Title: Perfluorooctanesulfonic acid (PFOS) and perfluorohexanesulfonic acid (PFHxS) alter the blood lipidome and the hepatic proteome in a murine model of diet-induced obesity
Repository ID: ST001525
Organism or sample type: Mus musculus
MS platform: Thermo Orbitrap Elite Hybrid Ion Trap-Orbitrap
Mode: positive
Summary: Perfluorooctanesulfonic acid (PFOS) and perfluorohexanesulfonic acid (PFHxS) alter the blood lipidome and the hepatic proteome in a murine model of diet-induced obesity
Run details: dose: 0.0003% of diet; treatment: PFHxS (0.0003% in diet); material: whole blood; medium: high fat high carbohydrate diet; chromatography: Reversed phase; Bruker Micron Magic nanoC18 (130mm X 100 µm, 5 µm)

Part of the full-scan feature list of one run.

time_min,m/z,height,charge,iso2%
43.62,535.006,7.6e2,-,-
43.62,517.050,7.6e2,-,-
43.67,355.447,1.4e3,-,-
43.67,354.655,1.2e3,-,-
43.67,677.175,1.1e3,-,-
43.67,355.327,1.1e3,-,-
43.67,837.195,8.9e2,-,-
43.67,635.652,8.6e2,-,-
43.67,754.173,7.8e2,-,-
43.67,836.237,7.8e2,-,-
43.72,1080.261,1.1e3,-,-
43.72,354.782,8.6e2,-,-
43.72,715.088,8.0e2,-,-
43.72,354.346,7.2e2,-,-
43.72,355.342,7.1e2,-,-
43.72,1023.216,7.1e2,1,-
43.77,453.140,3.9e3,1,-
43.77,354.626,1.5e3,-,-
43.77,355.523,1.4e3,-,-
43.77,355.506,1.3e3,-,-
43.77,895.226,7.9e2,-,-
43.77,367.376,7.1e2,-,-
43.77,927.267,6.9e2,-,-
43.79,355.495,1.5e3,-,-
43.79,355.362,1.3e3,-,-
43.79,404.944,7.2e2,-,-
43.83,596.154,1.8e3,-,-
43.83,753.173,1.5e3,-,-
43.83,619.133,9.2e2,-,-
43.83,537.967,8.8e2,-,-
43.83,473.023,8.0e2,-,-
43.83,860.164,7.6e2,-,-
43.86,527.158,3.3e3,1,23
43.86,355.394,1.1e3,-,-
43.86,355.602,9.2e2,-,-
43.86,812.615,7.0e2,-,-
43.89,932.223,1.3e3,1,-
43.89,355.415,1.1e3,-,-
43.89,354.337,7.8e2,-,-
43.89,808.584,7.7e2,-,-
